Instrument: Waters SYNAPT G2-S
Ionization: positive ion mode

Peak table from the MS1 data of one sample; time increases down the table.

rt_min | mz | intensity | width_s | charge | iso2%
6.28 | 301.182 | 2.0e3 | 20 | - | -
6.28 | 167.107 | 1.9e3 | 37 | - | -
6.28 | 177.128 | 1.6e3 | 62 | - | -
6.28 | 307.154 | 1.4e3 | 29 | - | -
6.28 | 185.133 | 1.3e3 | 34 | - | -
6.28 | 137.097 | 1.3e3 | 20 | - | -
6.28 | 527.278 | 1.3e3 | 24 | - | -
6.28 | 167.086 | 1.1e3 | 29 | - | -
6.36 | 171.117 | 1.9e3 | 24 | - | -
6.36 | 213.164 | 1.5e3 | 17 | - | -
6.36 | 249.185 | 1.1e3 | 66 | - | -
6.36 | 493.165 | 1.1e3 | 29 | - | -
6.36 | 325.199 | 6.4e2 | 37 | - | -
6.36 | 273.185 | 5.9e2 | 64 | - | -
6.42 | 353.157 | 2.1e3 | 17 | - | -
6.42 | 441.172 | 1.9e3 | 17 | - | -
6.42 | 393.224 | 1.2e3 | 25 | - | -
6.42 | 173.097 | 1.1e3 | 32 | - | -
6.42 | 275.200 | 1.0e3 | 29 | - | -
6.42 | 233.079 | 1.0e3 | 57 | - | -
6.42 | 399.197 | 7.7e2 | 49 | - | -
6.50 | 377.196 | 2.1e3 | 25 | - | -
6.50 | 439.158 | 1.8e3 | 25 | - | -
6.50 | 323.183 | 1.7e3 | 57 | - | -
6.50 | 509.273 | 1.6e3 | 25 | - | -
6.50 | 215.106 | 1.6e3 | 54 | - | -
6.50 | 467.188 | 1.5e3 | 32 | - | -
6.50 | 279.157 | 1.5e3 | 74 | - | -
6.50 | 305.173 | 1.4e3 | 25 | - | -
6.50 | 177.164 | 1.3e3 | 37 | - | -
6.50 | 401.214 | 1.3e3 | 32 | - | -
6.50 | 249.148 | 1.2e3 | 44 | - | -
6.50 | 229.158 | 1.1e3 | 65 | - | -
6.50 | 189.128 | 1.1e3 | 41 | - | -
6.50 | 337.163 | 1.1e3 | 49 | - | -
6.50 | 163.112 | 9.5e2 | 61 | - | -
6.50 | 383.107 | 9.4e2 | 20 | - | -
6.50 | 425.178 | 9.4e2 | 49 | - | -
6.50 | 363.177 | 8.2e2 | 50 | - | -
6.50 | 367.173 | 7.4e2 | 20 | - | -
6.50 | 367.209 | 6.7e2 | 42 | - | -
6.50 | 215.144 | 4.5e2 | 49 | - | -
6.56 | 247.169 | 1.9e3 | 53 | - | -
6.56 | 118.066 | 1.9e3 | 70 | - | -
6.56 | 535.250 | 1.8e3 | 29 | - | -
6.56 | 391.209 | 1.7e3 | 29 | - | -
6.56 | 245.154 | 1.7e3 | 41 | - | -
6.56 | 529.260 | 1.7e3 | 32 | - | -
6.56 | 324.216 | 1.4e3 | 20 | - | -
6.56 | 175.148 | 1.2e3 | 82 | - | -
6.56 | 553.260 | 1.1e3 | 37 | - | -
6.56 | 277.215 | 9.3e2 | 45 | - | -
6.56 | 551.244 | 8.0e2 | 22 | - | -
6.56 | 315.194 | 7.1e2 | 20 | - | -
6.56 | 497.233 | 5.3e2 | 29 | - | -
6.56 | 253.178 | 4.7e2 | 29 | - | -
6.64 | 364.215 | 9.6e2 | 37 | - | -
6.64 | 347.184 | 9.2e2 | 49 | - | -
6.64 | 511.250 | 8.4e2 | 54 | - | -
6.70 | 481.203 | 1.7e3 | 61 | - | -
6.70 | 289.180 | 1.6e3 | 20 | - | -
6.70 | 309.167 | 1.5e3 | 41 | - | -
6.70 | 259.132 | 1.5e3 | 17 | - | -
6.70 | 307.188 | 1.4e3 | 20 | - | -
6.70 | 319.151 | 1.3e3 | 37 | - | -
6.70 | 461.177 | 1.2e3 | 24 | - | -
6.70 | 231.138 | 1.2e3 | 57 | - | -
6.70 | 283.188 | 1.1e3 | 15 | - | -
6.70 | 261.185 | 1.0e3 | 44 | - | -
6.70 | 301.215 | 8.7e2 | 48 | - | -
6.76 | 299.237 | 2.1e3 | 42 | - | -
6.76 | 443.188 | 1.5e3 | 29 | - | -
6.76 | 100.957 | 9.9e2 | 97 | - | -
6.76 | 247.133 | 8.1e2 | 40 | - | -
6.76 | 203.106 | 7.0e2 | 44 | - | -
6.76 | 231.175 | 5.3e2 | 37 | - | -
6.84 | 509.235 | 2.0e3 | 17 | - | -
6.84 | 195.138 | 1.9e3 | 29 | - | -
6.84 | 349.199 | 1.8e3 | 20 | - | -
6.84 | 375.177 | 1.5e3 | 52 | - | -
6.84 | 251.200 | 1.2e3 | 29 | - | -
6.84 | 413.303 | 1.1e3 | 37 | - | -
6.84 | 191.143 | 1.1e3 | 49 | - | -
6.84 | 409.220 | 1.0e3 | 25 | - | -
6.84 | 377.229 | 9.3e2 | 32 | - | -
6.84 | 243.211 | 8.9e2 | 33 | - | -
6.84 | 309.204 | 8.6e2 | 32 | - | -
6.84 | 361.199 | 8.1e2 | 29 | - | -
6.84 | 209.154 | 7.6e2 | 49 | - | -
6.84 | 335.183 | 7.4e2 | 61 | - | -
6.84 | 521.270 | 7.0e2 | 28 | - | -
6.84 | 539.280 | 6.1e2 | 33 | - | -
6.84 | 307.150 | 5.1e2 | 32 | - | -
6.89 | 537.267 | 8.2e2 | 32 | - | -
6.89 | 414.268 | 7.4e2 | 40 | - | -
6.89 | 207.136 | 4.0e2 | 37 | - | -
6.97 | 215.180 | 2.1e3 | 17 | - | -
6.97 | 457.179 | 1.9e3 | 20 | - | -
6.97 | 479.225 | 1.6e3 | 17 | - | -
6.97 | 173.133 | 1.6e3 | 82 | - | -
6.97 | 291.158 | 1.5e3 | 49 | - | -
6.97 | 261.147 | 1.4e3 | 61 | - | -
6.97 | 507.217 | 5.2e2 | 25 | - | -
7.03 | 251.165 | 1.7e3 | 20 | - | -
7.03 | 291.231 | 1.3e3 | 17 | - | -
7.03 | 227.180 | 7.5e2 | 20 | - | -
7.03 | 438.218 | 6.0e2 | 15 | - | -
7.03 | 333.204 | 3.9e2 | 41 | - | -
7.11 | 415.321 | 2.1e3 | 15 | - | -
7.11 | 469.239 | 9.9e2 | 48 | - | -
7.11 | 229.159 | 5.7e2 | 16 | - | -
7.11 | 179.064 | 4.2e2 | 64 | - | -
7.11 | 507.255 | 4.1e2 | 41 | - | -
7.17 | 467.223 | 1.4e3 | 37 | - | -
7.17 | 343.172 | 8.8e2 | 15 | - | -
7.17 | 308.207 | 7.6e2 | 33 | - | -
7.17 | 481.242 | 5.8e2 | 28 | - | -
7.17 | 275.201 | 5.1e2 | 25 | - | -
7.17 | 195.088 | 3.1e2 | 81 | - | -
7.17 | 112.967 | 3.1e2 | 63 | - | -
7.23 | 491.260 | 6.4e2 | 28 | - | -
7.23 | 140.992 | 2.9e2 | 20 | - | -
7.31 | 279.232 | 1.3e3 | 28 | - | -
7.31 | 495.254 | 5.7e2 | 16 | - | -
7.31 | 485.270 | 4.5e2 | 28 | - | -
7.31 | 165.054 | 3.4e2 | 28 | - | -
7.31 | 102.955 | 3.1e2 | 96 | - | -
7.37 | 243.121 | 2.3e2 | 64 | - | -
7.44 | 419.202 | 6.4e2 | 28 | - | -
7.44 | 414.273 | 2.8e2 | 36 | - | -
7.50 | 449.251 | 1.9e3 | 16 | - | -
7.50 | 237.148 | 1.7e3 | 33 | - | -
7.50 | 493.278 | 1.5e3 | 20 | - | -
7.50 | 537.301 | 6.2e2 | 20 | - | -
7.50 | 116.973 | 3.9e2 | 41 | - | -
7.50 | 295.227 | 3.2e2 | 69 | - | -
7.58 | 323.184 | 9.5e2 | 15 | - | -
7.58 | 255.157 | 5.8e2 | 36 | - | -
7.58 | 218.157 | 2.2e2 | 28 | - | -
7.64 | 317.134 | 7.4e2 | 15 | - | -
7.70 | 367.208 | 1.3e3 | 28 | - | -
7.70 | 117.960 | 7.8e2 | 137 | - | -
7.70 | 323.146 | 7.2e2 | 20 | - | -
7.70 | 132.056 | 3.0e2 | 49 | - | -
7.70 | 138.980 | 1.4e2 | 39 | - | -
7.77 | 293.173 | 8.1e2 | 20 | - | -
7.77 | 385.179 | 3.7e2 | 48 | - | -
7.77 | 317.119 | 3.0e2 | 59 | - | -
7.83 | 115.965 | 1.6e3 | 156 | - | -
7.83 | 125.072 | 2.6e2 | 44 | - | -
7.83 | 137.967 | 1.9e2 | 20 | - | -
7.83 | 133.975 | 1.8e2 | 72 | - | -
7.83 | 237.183 | 1.4e2 | 16 | - | -
7.91 | 140.996 | 4.2e2 | 76 | - | -
7.91 | 277.176 | 3.5e2 | 41 | - | -
7.91 | 249.146 | 2.8e2 | 67 | - | -
7.91 | 305.156 | 2.3e2 | 20 | - | -
7.91 | 176.119 | 1.5e2 | 28 | - | -
7.97 | 100.957 | 1.5e3 | 117 | - | -
7.97 | 329.230 | 1.2e3 | 21 | - | -
7.97 | 337.235 | 1.0e3 | 20 | - | -
7.97 | 186.186 | 4.6e2 | 28 | - | -
7.97 | 158.097 | 3.4e2 | 56 | - | -
7.97 | 287.101 | 1.9e2 | 43 | - | -
7.97 | 121.102 | 1.5e2 | 28 | - | -
8.05 | 351.214 | 6.8e2 | 28 | - | -
8.05 | 253.142 | 6.4e2 | 15 | - | -
8.05 | 245.153 | 3.7e2 | 31 | - | -
8.05 | 193.132 | 2.0e2 | 44 | - | -
8.05 | 178.126 | 2.0e2 | 41 | - | -
8.10 | 259.167 | 7.7e2 | 36 | - | -
8.10 | 283.188 | 6.9e2 | 12 | - | -
8.10 | 126.961 | 5.4e2 | 116 | - | -
8.10 | 236.170 | 4.6e2 | 28 | - | -
8.10 | 268.301 | 3.5e2 | 23 | - | -
8.10 | 339.158 | 3.4e2 | 33 | - | -
8.10 | 153.067 | 2.9e2 | 44 | - | -
8.10 | 250.180 | 1.8e2 | 41 | - | -
8.10 | 221.116 | 1.7e2 | 33 | - | -
8.16 | 141.984 | 1.3e3 | 141 | 1 | -
8.16 | 174.128 | 5.0e2 | 56 | - | -
8.16 | 123.093 | 2.5e2 | 44 | - | -
8.16 | 604.360 | 2.1e2 | 20 | - | -
8.16 | 357.147 | 1.8e2 | 24 | - | -
8.16 | 289.123 | 1.3e2 | 36 | - | -
8.24 | 249.183 | 1.3e3 | 24 | - | -
8.24 | 286.311 | 9.6e2 | 15 | - | -
8.24 | 271.151 | 4.6e2 | 23 | - | -
8.24 | 148.088 | 3.2e2 | 48 | - | -
8.24 | 437.347 | 2.8e2 | 15 | - | -
8.24 | 317.210 | 2.5e2 | 23 | - | -
8.24 | 273.094 | 2.2e2 | 84 | - | -
8.30 | 124.965 | 1.2e3 | 119 | - | -
8.30 | 321.203 | 7.1e2 | 16 | - | -
8.30 | 165.992 | 5.7e2 | 44 | - | -
8.30 | 325.199 | 4.8e2 | 28 | - | -
8.30 | 100.511 | 4.4e2 | 44 | - | -
8.30 | 174.090 | 3.7e2 | 43 | - | -
8.30 | 317.136 | 2.7e2 | 24 | - | -
8.37 | 230.140 | 3.7e2 | 31 | - | -
8.37 | 305.209 | 3.4e2 | 52 | - | -
8.37 | 235.206 | 2.9e2 | 72 | - | -
8.37 | 365.230 | 2.6e2 | 20 | - | -
8.43 | 293.209 | 6.3e2 | 20 | - | -
8.43 | 383.308 | 3.2e2 | 35 | - | -
8.43 | 136.049 | 3.0e2 | 24 | - | -
8.43 | 383.183 | 2.5e2 | 28 | - | -
8.43 | 283.222 | 1.7e2 | 16 | - | -
8.57 | 105.035 | 1.2e3 | 25 | - | -
8.57 | 263.198 | 1.0e3 | 33 | - | -
8.63 | 313.234 | 2.1e3 | 32 | - | -
8.63 | 623.377 | 1.6e3 | 12 | - | -
8.63 | 353.230 | 2.6e2 | 28 | - | -
8.71 | 582.339 | 7.9e2 | 15 | - | -
8.71 | 317.208 | 7.7e2 | 28 | - | -
8.71 | 177.113 | 6.4e2 | 20 | - | -
8.76 | 149.024 | 1.9e3 | 33 | - | -
8.76 | 277.214 | 1.4e3 | 25 | - | -
8.84 | 133.064 | 1.2e3 | 141 | - | -
8.84 | 508.384 | 5.9e2 | 20 | - | -
8.90 | 349.236 | 8.8e2 | 17 | - | -
8.90 | 339.158 | 4.0e2 | 40 | - | -
8.98 | 550.431 | 1.9e3 | 25 | 1 | -
8.98 | 343.222 | 1.0e3 | 20 | - | -
8.98 | 299.198 | 9.0e2 | 15 | - | -
8.98 | 517.369 | 5.7e2 | 40 | - | -
8.98 | 319.224 | 5.2e2 | 45 | - | -
8.98 | 429.241 | 4.1e2 | 48 | - | -
8.98 | 249.183 | 3.8e2 | 43 | - | -
8.98 | 291.193 | 2.5e2 | 45 | - | -
9.04 | 413.266 | 2.1e3 | 64 | 1 | -
9.04 | 685.435 | 2.1e3 | 33 | 1 | -
9.04 | 363.250 | 1.4e3 | 17 | - | -
9.04 | 321.241 | 1.2e3 | 20 | - | -
9.04 | 345.238 | 1.2e3 | 20 | - | -
9.04 | 701.405 | 7.5e2 | 32 | - | -
9.04 | 156.043 | 5.4e2 | 65 | - | -
9.04 | 235.206 | 4.1e2 | 28 | - | -
9.10 | 140.069 | 1.3e3 | 37 | - | -
9.10 | 185.115 | 8.6e2 | 53 | - | -
9.10 | 350.266 | 7.6e2 | 12 | - | -
9.10 | 441.298 | 5.5e2 | 25 | - | -
9.10 | 221.116 | 4.7e2 | 43 | - | -
9.10 | 114.092 | 4.6e2 | 64 | - | -
9.10 | 308.206 | 4.1e2 | 33 | - | -
9.10 | 226.160 | 4.1e2 | 127 | - | -
9.10 | 244.844 | 3.0e2 | 100 | - | -
9.10 | 141.069 | 2.1e2 | 25 | - | -
9.18 | 309.204 | 1.7e3 | 17 | 1 | -
9.18 | 663.450 | 1.1e3 | 24 | 1 | -
9.18 | 242.848 | 9.0e2 | 57 | - | -
9.18 | 580.424 | 3.8e2 | 16 | - | -
9.18 | 398.241 | 3.8e2 | 48 | - | -
9.18 | 362.762 | 3.0e2 | 36 | - | -
9.18 | 130.065 | 2.2e2 | 17 | - | -
9.18 | 162.113 | 1.9e2 | 28 | - | -
9.24 | 305.245 | 1.7e3 | 25 | 1 | -
9.24 | 531.385 | 1.6e3 | 16 | 1 | -
9.24 | 220.112 | 6.2e2 | 76 | - | -
9.24 | 375.214 | 5.6e2 | 45 | - | -
9.24 | 136.049 | 5.0e2 | 92 | - | -
9.24 | 307.226 | 4.4e2 | 37 | - | -
9.24 | 457.275 | 4.1e2 | 56 | - | -
9.24 | 284.815 | 2.7e2 | 20 | - | -
9.24 | 164.929 | 2.6e2 | 84 | - | -
9.24 | 152.023 | 2.6e2 | 76 | - | -
9.24 | 182.058 | 2.1e2 | 36 | - | -
9.32 | 374.302 | 1.6e3 | 16 | - | -
9.32 | 320.864 | 9.6e2 | 123 | - | -
9.32 | 151.098 | 8.7e2 | 16 | - | -
9.32 | 195.123 | 7.4e2 | 20 | - | -
9.32 | 393.296 | 6.4e2 | 45 | - | -
9.32 | 175.133 | 4.6e2 | 76 | - | -
9.32 | 622.467 | 4.0e2 | 25 | - | -
9.37 | 224.029 | 7.7e2 | 64 | - | -
9.37 | 282.221 | 7.5e2 | 76 | - | -
9.37 | 277.177 | 4.3e2 | 61 | - | -
9.37 | 250.177 | 3.8e2 | 20 | - | -
9.37 | 329.208 | 3.7e2 | 43 | - | -
9.37 | 410.856 | 2.6e2 | 48 | - | -
9.45 | 171.150 | 1.7e3 | 88 | - | -
9.45 | 114.067 | 1.2e3 | 87 | - | -
9.45 | 199.181 | 1.1e3 | 143 | - | -
9.45 | 331.209 | 8.7e2 | 56 | - | -
9.45 | 133.065 | 8.2e2 | 28 | - | -
9.45 | 273.094 | 5.8e2 | 20 | - | -
9.45 | 247.165 | 5.3e2 | 20 | - | -
9.45 | 319.261 | 4.5e2 | 32 | - | -
9.45 | 132.077 | 4.1e2 | 61 | - | -
9.45 | 153.066 | 4.0e2 | 128 | - | -
9.45 | 151.087 | 3.8e2 | 59 | - | -
9.45 | 592.812 | 3.1e2 | 89 | - | -
9.45 | 338.342 | 3.0e2 | 63 | - | -
9.45 | 446.810 | 3.0e2 | 40 | - | -
9.45 | 160.097 | 2.9e2 | 31 | - | -
9.45 | 259.094 | 2.8e2 | 28 | - | -
9.45 | 295.151 | 2.6e2 | 28 | - | -
9.45 | 279.158 | 2.5e2 | 56 | - | -
9.45 | 165.048 | 2.4e2 | 33 | - | -
9.45 | 296.902 | 2.2e2 | 32 | - | -
9.45 | 561.365 | 2.1e2 | 59 | - | -
9.51 | 427.245 | 1.8e3 | 16 | - | -
9.51 | 360.244 | 1.2e3 | 187 | 1 | -
9.51 | 200.863 | 1.0e3 | 72 | - | -
9.51 | 216.129 | 7.7e2 | 59 | - | -
9.51 | 285.131 | 6.8e2 | 31 | - | -
9.51 | 371.256 | 6.1e2 | 20 | - | -
9.51 | 185.890 | 6.1e2 | 92 | - | -
9.51 | 229.105 | 4.6e2 | 92 | - | -
9.51 | 221.077 | 4.4e2 | 31 | - | -
9.51 | 329.230 | 3.3e2 | 68 | - | -
9.51 | 138.055 | 3.3e2 | 100 | - | -
9.51 | 189.051 | 2.8e2 | 36 | - | -
9.57 | 575.411 | 1.9e3 | 12 | - | -
9.57 | 301.075 | 1.6e3 | 274 | - | -
9.57 | 684.202 | 1.4e3 | 33 | - | -
9.57 | 256.263 | 1.1e3 | 15 | - | -
9.57 | 236.168 | 8.7e2 | 109 | - | -
9.57 | 339.251 | 7.1e2 | 40 | - | -
9.57 | 241.178 | 6.7e2 | 16 | - | -
9.57 | 388.850 | 4.6e2 | 100 | - | -
9.57 | 634.873 | 4.2e2 | 120 | - | -
9.57 | 692.833 | 4.0e2 | 120 | - | -
9.57 | 137.071 | 3.5e2 | 63 | - | -
9.57 | 336.838 | 3.3e2 | 95 | - | -
9.57 | 313.162 | 3.2e2 | 28 | - | -
9.57 | 373.217 | 2.8e2 | 31 | - | -
9.57 | 181.096 | 2.8e2 | 51 | - | -
9.57 | 650.848 | 2.6e2 | 33 | - | -
9.57 | 280.192 | 2.4e2 | 51 | - | -
9.57 | 284.331 | 2.1e2 | 56 | - | -
9.65 | 166.084 | 1.3e3 | 92 | - | -
9.65 | 705.132 | 9.6e2 | 31 | 1 | 47
9.65 | 686.203 | 7.3e2 | 33 | 1 | -
9.65 | 441.295 | 7.2e2 | 53 | - | -
9.65 | 335.256 | 5.3e2 | 20 | - | -
9.65 | 251.126 | 4.5e2 | 43 | - | -
9.65 | 333.278 | 4.2e2 | 31 | - | -
9.65 | 263.163 | 3.7e2 | 36 | - | -
9.65 | 149.022 | 3.1e2 | 20 | - | -
9.65 | 369.263 | 2.9e2 | 44 | - | -
9.65 | 133.077 | 2.9e2 | 143 | - | -
9.65 | 182.896 | 2.9e2 | 56 | - | -
9.65 | 719.541 | 2.6e2 | 35 | - | -
9.70 | 261.110 | 1.7e3 | 140 | - | -
9.70 | 239.089 | 7.8e2 | 41 | - | -
9.70 | 232.897 | 7.0e2 | 92 | - | -
9.70 | 249.147 | 5.6e2 | 12 | - | -
9.70 | 148.113 | 4.6e2 | 44 | - | -
9.70 | 259.115 | 4.1e2 | 95 | - | -
9.70 | 361.147 | 3.7e2 | 142 | - | -
9.70 | 180.114 | 3.5e2 | 84 | - | -
9.70 | 289.126 | 3.4e2 | 123 | - | -
9.70 | 227.124 | 3.0e2 | 23 | - | -
9.70 | 313.212 | 2.8e2 | 44 | - | -
9.78 | 557.093 | 1.3e3 | 13 | - | -
9.78 | 536.164 | 1.3e3 | 20 | - | -
9.78 | 187.127 | 1.2e3 | 164 | - | -
9.78 | 315.177 | 1.0e3 | 87 | - | -
9.78 | 685.201 | 8.3e2 | 36 | - | -
9.78 | 383.276 | 6.8e2 | 12 | - | -
9.78 | 353.265 | 4.8e2 | 24 | - | -
9.78 | 310.835 | 4.8e2 | 61 | - | -
9.78 | 155.155 | 3.3e2 | 151 | - | -
9.78 | 192.139 | 3.1e2 | 112 | - | -
9.78 | 237.111 | 2.4e2 | 39 | - | -
9.78 | 378.822 | 2.3e2 | 80 | - | -
9.78 | 167.093 | 2.1e2 | 31 | - | -
9.84 | 252.877 | 1.4e3 | 95 | - | -
9.84 | 250.178 | 1.2e3 | 12 | - | -
9.84 | 243.121 | 1.1e3 | 250 | - | -
9.84 | 301.163 | 1.0e3 | 91 | - | -
9.84 | 498.900 | 7.9e2 | 131 | - | -
9.84 | 332.333 | 5.3e2 | 116 | - | -
9.84 | 268.851 | 5.1e2 | 84 | - | -
9.84 | 274.170 | 5.0e2 | 52 | - | -
9.84 | 346.789 | 3.8e2 | 76 | - | -
9.84 | 359.204 | 3.8e2 | 195 | - | -
9.84 | 556.862 | 3.6e2 | 61 | - | -
9.84 | 227.955 | 3.5e2 | 28 | - | -
9.84 | 311.220 | 3.4e2 | 33 | - | -
9.84 | 265.140 | 2.6e2 | 43 | - | -
9.84 | 405.173 | 2.3e2 | 60 | - | -
9.84 | 191.029 | 2.1e2 | 41 | - | -
9.84 | 152.108 | 2.0e2 | 41 | - | -
9.84 | 717.559 | 2.0e2 | 36 | - | -
9.84 | 124.076 | 1.9e2 | 36 | - | -
9.92 | 343.133 | 8.0e2 | 28 | - | -
9.92 | 128.954 | 5.6e2 | 112 | - | -
9.92 | 245.136 | 5.1e2 | 79 | - | -
9.92 | 151.097 | 4.9e2 | 36 | - | -
9.92 | 393.301 | 4.3e2 | 84 | - | -
9.92 | 524.825 | 4.1e2 | 111 | - | -
9.92 | 235.130 | 3.7e2 | 56 | - | -
9.92 | 150.091 | 3.5e2 | 173 | - | -
9.92 | 290.075 | 3.4e2 | 104 | - | -
9.92 | 207.098 | 3.1e2 | 48 | - | -
9.92 | 194.129 | 2.8e2 | 75 | - | -
9.92 | 284.912 | 1.8e2 | 33 | - | -
9.98 | 285.204 | 6.7e2 | 92 | - | -
